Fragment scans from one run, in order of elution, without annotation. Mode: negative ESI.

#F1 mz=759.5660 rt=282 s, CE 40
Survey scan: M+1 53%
78.958 = 100, 152.995 = 12, 168.041 = 24, 230.114 = 5, 243.073 = 5, 281.249 = 16, 301.800 = 19, 672.469 = 10, 685.528 = 61

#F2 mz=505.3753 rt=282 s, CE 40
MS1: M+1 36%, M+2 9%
59.013 = 100, 301.778 = 6, 331.269 = 2, 445.355 = 8

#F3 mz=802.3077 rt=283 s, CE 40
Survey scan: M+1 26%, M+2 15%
67.965 = 6, 82.102 = 8, 129.977 = 7, 130.041 = 6, 281.250 = 10, 282.252 = 11, 283.254 = 9, 301.795 = 10, 308.268 = 13, 367.357 = 100
692.341 = 76

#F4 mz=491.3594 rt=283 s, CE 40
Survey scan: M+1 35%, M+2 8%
97.005 = 20, 267.799 = 22, 301.785 = 100, 441.480 = 22

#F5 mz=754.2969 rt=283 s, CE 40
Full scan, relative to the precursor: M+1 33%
145.027 = 7, 189.017 = 15, 258.053 = 7, 301.792 = 35, 312.290 = 100, 484.301 = 10, 566.131 = 7

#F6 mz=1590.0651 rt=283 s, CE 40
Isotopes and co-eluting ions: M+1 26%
152.995 = 22, 201.816 = 4, 223.001 = 10, 241.012 = 34, 277.217 = 11, 281.248 = 49, 282.253 = 8, 283.264 = 14, 305.249 = 27, 343.561 = 5
408.902 = 4, 417.242 = 7, 517.297 = 4, 572.413 = 4, 859.539 = 37, 860.542 = 44, 885.552 = 75, 886.554 = 100, 1417.441 = 5, 1421.926 = 5

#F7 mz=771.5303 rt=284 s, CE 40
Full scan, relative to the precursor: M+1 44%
78.958 = 14, 253.217 = 100, 279.234 = 12, 301.775 = 17, 301.815 = 8, 697.376 = 7, 714.510 = 40

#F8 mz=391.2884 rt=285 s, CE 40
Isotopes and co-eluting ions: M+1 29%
59.013 = 100, 173.819 = 3, 262.331 = 4, 285.240 = 3, 301.785 = 13

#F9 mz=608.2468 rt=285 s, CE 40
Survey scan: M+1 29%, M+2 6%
83.030 = 2, 105.016 = 2, 283.264 = 100, 301.784 = 11, 330.246 = 2, 333.954 = 2, 465.998 = 3, 608.246 = 45

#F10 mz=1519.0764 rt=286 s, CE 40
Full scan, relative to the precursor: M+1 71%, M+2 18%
158.623 = 2, 168.041 = 3, 253.187 = 3, 253.217 = 100, 254.221 = 22, 262.402 = 2, 279.235 = 3, 301.801 = 3, 569.556 = 2, 594.567 = 3
714.508 = 71, 715.511 = 55, 1020.910 = 3

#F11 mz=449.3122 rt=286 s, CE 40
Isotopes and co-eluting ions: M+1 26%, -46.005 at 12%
70.717 = 17, 106.646 = 22, 293.809 = 23, 301.794 = 100

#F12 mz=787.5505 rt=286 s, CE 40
78.958 = 12, 79.886 = 12, 253.217 = 12, 281.248 = 84, 295.263 = 100, 301.778 = 14, 431.153 = 12, 558.915 = 12, 721.884 = 11, 728.062 = 13
787.549 = 41

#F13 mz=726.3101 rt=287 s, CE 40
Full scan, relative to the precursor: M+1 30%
59.013 = 100, 72.036 = 8, 119.840 = 8, 156.808 = 9, 538.082 = 8, 593.231 = 9

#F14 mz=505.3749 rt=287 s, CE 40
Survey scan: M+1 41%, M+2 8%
59.013 = 100, 301.793 = 7, 331.267 = 3, 445.356 = 9

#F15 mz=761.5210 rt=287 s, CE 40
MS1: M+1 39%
78.958 = 100, 96.969 = 9, 152.995 = 82, 153.998 = 6, 253.217 = 14, 254.222 = 9, 255.233 = 66, 256.236 = 43, 281.249 = 25, 282.252 = 18
283.264 = 38, 284.267 = 26, 391.225 = 18, 392.228 = 17, 409.237 = 5, 410.240 = 5, 417.240 = 4, 419.258 = 13, 420.258 = 10, 673.479 = 7
674.484 = 89, 761.517 = 21

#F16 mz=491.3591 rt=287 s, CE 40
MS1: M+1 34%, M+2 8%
150.892 = 49, 245.950 = 52, 301.803 = 100, 379.665 = 50, 474.501 = 54

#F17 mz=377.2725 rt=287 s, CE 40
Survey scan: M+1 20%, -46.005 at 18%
58.904 = 49, 69.411 = 52, 77.530 = 48, 140.807 = 53, 141.607 = 54, 284.404 = 50, 301.801 = 100

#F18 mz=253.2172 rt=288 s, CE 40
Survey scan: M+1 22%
253.148 = 2, 253.186 = 2, 253.217 = 100, 253.248 = 3

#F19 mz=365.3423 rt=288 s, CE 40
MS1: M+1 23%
201.845 = 1, 301.775 = 4, 302.310 = 1, 352.207 = 1, 365.342 = 100

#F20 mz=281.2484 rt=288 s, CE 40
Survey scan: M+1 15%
70.311 = 1, 281.248 = 100

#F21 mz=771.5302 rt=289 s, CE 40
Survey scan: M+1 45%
67.903 = 21, 78.958 = 33, 99.982 = 18, 100.138 = 18, 172.045 = 20, 253.216 = 97, 255.234 = 22, 301.797 = 100, 305.249 = 42, 714.504 = 51

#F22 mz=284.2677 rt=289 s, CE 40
71.362 = 4, 75.892 = 4, 80.333 = 5, 91.714 = 5, 284.268 = 100

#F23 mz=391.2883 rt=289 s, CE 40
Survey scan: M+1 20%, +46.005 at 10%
59.013 = 100, 200.061 = 4, 247.216 = 4, 301.798 = 13

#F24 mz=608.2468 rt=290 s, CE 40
72.025 = 10, 103.980 = 9, 138.035 = 11, 230.953 = 10, 283.264 = 100, 301.788 = 48, 327.762 = 11, 361.090 = 11, 396.892 = 11, 608.247 = 57

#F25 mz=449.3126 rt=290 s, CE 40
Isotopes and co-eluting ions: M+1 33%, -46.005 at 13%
55.159 = 66, 81.238 = 62, 81.272 = 64, 82.610 = 67, 85.567 = 60, 117.619 = 70, 127.497 = 60, 129.316 = 61, 230.044 = 70, 301.796 = 100
372.826 = 77

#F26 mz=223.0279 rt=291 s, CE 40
66.958 = 4, 74.990 = 11, 93.000 = 6, 149.008 = 7, 223.028 = 100

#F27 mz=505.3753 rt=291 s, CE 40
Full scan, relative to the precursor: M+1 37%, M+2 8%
59.013 = 100, 301.770 = 5, 301.814 = 6, 445.354 = 6

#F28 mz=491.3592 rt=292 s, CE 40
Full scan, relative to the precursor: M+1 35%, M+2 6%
59.013 = 50, 100.926 = 46, 228.085 = 50, 301.800 = 100

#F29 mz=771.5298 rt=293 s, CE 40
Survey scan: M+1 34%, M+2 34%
59.013 = 26, 72.036 = 18, 124.100 = 19, 253.218 = 100, 301.763 = 18, 301.798 = 42, 619.556 = 20, 714.505 = 49, 750.559 = 22

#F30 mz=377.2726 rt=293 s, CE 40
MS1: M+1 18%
65.307 = 88, 77.635 = 100, 83.639 = 91, 83.785 = 88, 112.432 = 86, 140.567 = 98, 155.111 = 100, 223.400 = 87

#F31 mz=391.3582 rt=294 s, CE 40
51.402 = 1, 59.013 = 42, 63.439 = 1, 97.837 = 2, 101.816 = 1, 129.699 = 1, 150.574 = 1, 154.415 = 2, 160.372 = 2, 301.797 = 3
391.358 = 100

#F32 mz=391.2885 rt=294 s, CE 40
59.013 = 100, 135.950 = 4, 137.113 = 4, 301.778 = 5, 301.810 = 5

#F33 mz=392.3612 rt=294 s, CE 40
59.013 = 26, 134.861 = 4, 301.812 = 3, 392.361 = 100

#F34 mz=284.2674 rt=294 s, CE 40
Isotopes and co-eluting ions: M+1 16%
53.910 = 4, 104.098 = 4, 104.986 = 4, 273.933 = 5, 281.996 = 5, 284.267 = 100

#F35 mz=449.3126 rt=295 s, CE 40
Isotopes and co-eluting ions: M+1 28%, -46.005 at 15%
65.336 = 23, 76.825 = 20, 301.803 = 100, 309.599 = 26, 427.371 = 29

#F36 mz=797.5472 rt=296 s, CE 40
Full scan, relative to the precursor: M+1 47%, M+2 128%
251.202 = 29, 253.218 = 78, 279.232 = 51, 301.780 = 100, 317.098 = 23, 349.073 = 27, 740.526 = 52, 756.289 = 27

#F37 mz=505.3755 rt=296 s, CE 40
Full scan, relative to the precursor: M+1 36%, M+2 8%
59.013 = 100, 301.800 = 4, 331.268 = 3, 445.354 = 9

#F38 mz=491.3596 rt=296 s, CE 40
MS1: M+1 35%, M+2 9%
88.073 = 19, 189.201 = 16, 245.965 = 17, 301.793 = 100

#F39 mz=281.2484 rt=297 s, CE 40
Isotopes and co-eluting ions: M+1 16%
281.174 = 1, 281.248 = 100, 281.341 = 1

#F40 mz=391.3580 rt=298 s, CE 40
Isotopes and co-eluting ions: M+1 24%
58.944 = 1, 59.012 = 49, 66.926 = 1, 141.951 = 1, 229.841 = 1, 301.774 = 2, 301.807 = 2, 319.003 = 1, 391.358 = 100

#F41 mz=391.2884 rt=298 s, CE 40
58.034 = 3, 59.013 = 100, 147.815 = 4, 301.784 = 15, 331.263 = 4, 342.179 = 3

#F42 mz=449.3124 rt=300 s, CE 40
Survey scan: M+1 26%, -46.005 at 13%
54.075 = 46, 55.291 = 38, 62.293 = 37, 104.267 = 33, 107.450 = 41, 133.246 = 35, 158.253 = 35, 169.356 = 37, 301.771 = 100, 301.812 = 83

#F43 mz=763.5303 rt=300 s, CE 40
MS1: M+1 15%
59.013 = 5, 78.958 = 100, 80.962 = 6, 152.994 = 2, 168.042 = 19, 169.045 = 6, 239.202 = 2, 241.217 = 5, 253.217 = 10, 254.219 = 6
279.234 = 2, 301.786 = 3, 303.232 = 5, 304.236 = 6, 320.096 = 2, 512.953 = 2, 676.497 = 2, 688.545 = 6, 689.551 = 54, 703.511 = 7

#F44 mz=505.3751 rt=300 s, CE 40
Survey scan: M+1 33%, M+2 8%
59.013 = 100, 301.796 = 5, 331.267 = 3, 445.354 = 7

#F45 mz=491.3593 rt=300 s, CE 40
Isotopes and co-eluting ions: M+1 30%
75.663 = 20, 110.484 = 24, 265.475 = 23, 301.803 = 100, 314.971 = 24, 331.888 = 22

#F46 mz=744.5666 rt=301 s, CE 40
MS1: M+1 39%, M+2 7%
78.958 = 100, 168.042 = 33, 210.934 = 4, 239.237 = 9, 254.249 = 8, 256.082 = 4, 327.234 = 8, 375.232 = 6, 493.208 = 4, 687.544 = 71

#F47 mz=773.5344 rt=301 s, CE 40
78.958 = 18, 97.924 = 3, 152.995 = 13, 255.233 = 4, 279.233 = 15, 281.248 = 100, 283.262 = 5, 301.779 = 15, 307.263 = 10, 715.246 = 4
773.534 = 44

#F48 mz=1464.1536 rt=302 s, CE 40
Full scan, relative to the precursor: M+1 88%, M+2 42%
152.995 = 2, 168.042 = 34, 283.264 = 3, 687.545 = 100

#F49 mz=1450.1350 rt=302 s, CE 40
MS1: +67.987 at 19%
168.042 = 60, 169.046 = 3, 301.789 = 7, 687.546 = 100, 688.549 = 84, 747.568 = 3, 748.569 = 3, 975.864 = 2

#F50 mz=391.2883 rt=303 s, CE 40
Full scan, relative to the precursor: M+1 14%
59.013 = 100, 70.034 = 5, 87.109 = 5, 301.794 = 10, 356.785 = 6

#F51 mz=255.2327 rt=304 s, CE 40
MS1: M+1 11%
113.871 = 1, 255.233 = 100

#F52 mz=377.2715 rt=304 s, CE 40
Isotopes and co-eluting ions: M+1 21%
50.208 = 62, 63.343 = 66, 75.153 = 59, 220.645 = 62, 301.785 = 100

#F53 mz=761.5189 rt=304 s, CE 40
59.012 = 5, 78.958 = 100, 168.042 = 27, 687.545 = 61

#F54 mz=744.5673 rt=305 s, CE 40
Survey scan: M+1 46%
64.930 = 3, 78.958 = 100, 168.042 = 31, 301.791 = 8, 314.121 = 2, 348.121 = 3, 375.230 = 4, 650.699 = 2, 663.358 = 3, 687.410 = 5
687.544 = 93

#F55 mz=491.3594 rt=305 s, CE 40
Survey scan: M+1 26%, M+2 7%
50.991 = 97, 301.808 = 96, 360.363 = 100, 427.029 = 99, 471.944 = 99

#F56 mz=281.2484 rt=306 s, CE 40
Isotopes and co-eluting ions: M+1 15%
154.837 = 1, 281.248 = 100

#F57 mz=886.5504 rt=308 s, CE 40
78.958 = 100, 96.968 = 20, 152.995 = 24, 222.190 = 4, 223.001 = 9, 241.012 = 27, 283.265 = 46, 284.268 = 13, 301.789 = 8, 305.249 = 17
403.262 = 6, 600.319 = 6, 726.511 = 5, 886.560 = 83

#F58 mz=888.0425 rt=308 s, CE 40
78.958 = 100, 96.968 = 23, 152.995 = 31, 221.886 = 2, 223.000 = 11, 241.012 = 59, 241.039 = 4, 242.014 = 2, 259.021 = 4, 281.249 = 5
283.264 = 92, 284.268 = 5, 297.037 = 4, 301.773 = 7, 301.817 = 4, 305.249 = 63, 306.252 = 8, 307.263 = 3, 309.279 = 2, 315.049 = 3
419.256 = 16, 581.307 = 11

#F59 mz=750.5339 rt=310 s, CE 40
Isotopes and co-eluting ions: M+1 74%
59.013 = 3, 78.958 = 28, 94.902 = 2, 140.011 = 8, 152.995 = 3, 168.043 = 5, 200.090 = 2, 227.201 = 100, 255.233 = 98, 259.243 = 4
267.233 = 37, 279.232 = 3, 283.266 = 6, 291.234 = 6, 301.781 = 6, 303.233 = 60, 446.269 = 2, 464.284 = 5, 607.682 = 3, 690.508 = 56

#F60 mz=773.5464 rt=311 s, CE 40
57.918 = 5, 78.958 = 54, 168.043 = 7, 194.929 = 6, 227.201 = 19, 241.143 = 6, 253.217 = 100, 255.233 = 64, 281.247 = 33, 301.785 = 8
404.264 = 10, 404.483 = 6, 440.318 = 6, 467.410 = 6, 632.247 = 7, 686.515 = 10, 713.561 = 13, 716.522 = 72

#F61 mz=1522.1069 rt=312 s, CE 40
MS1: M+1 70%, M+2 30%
168.042 = 3, 224.069 = 2, 227.201 = 11, 253.217 = 66, 255.233 = 37, 281.249 = 14, 716.525 = 100, 790.561 = 3

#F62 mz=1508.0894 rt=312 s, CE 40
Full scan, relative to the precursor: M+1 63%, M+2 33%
168.042 = 3, 224.069 = 3, 227.201 = 9, 253.217 = 62, 255.233 = 34, 281.249 = 13, 716.525 = 100, 776.547 = 6

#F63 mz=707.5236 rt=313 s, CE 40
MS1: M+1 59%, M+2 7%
78.958 = 22, 138.057 = 2, 152.995 = 9, 184.068 = 3, 246.115 = 2, 255.233 = 100, 255.263 = 4, 301.778 = 12, 344.158 = 3, 377.245 = 5
663.899 = 3, 707.523 = 60

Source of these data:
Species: Homo sapiens; Rickettsia parkeri
Acquired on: Thermo Q Exactive HF hybrid Orbitrap
Study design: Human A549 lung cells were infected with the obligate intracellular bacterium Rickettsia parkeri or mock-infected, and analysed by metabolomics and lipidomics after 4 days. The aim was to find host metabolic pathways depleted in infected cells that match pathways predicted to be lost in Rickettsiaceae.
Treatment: Rickettsia parkeri infection
Material: A549 cells
Time: 4 days
Strain: A549
Data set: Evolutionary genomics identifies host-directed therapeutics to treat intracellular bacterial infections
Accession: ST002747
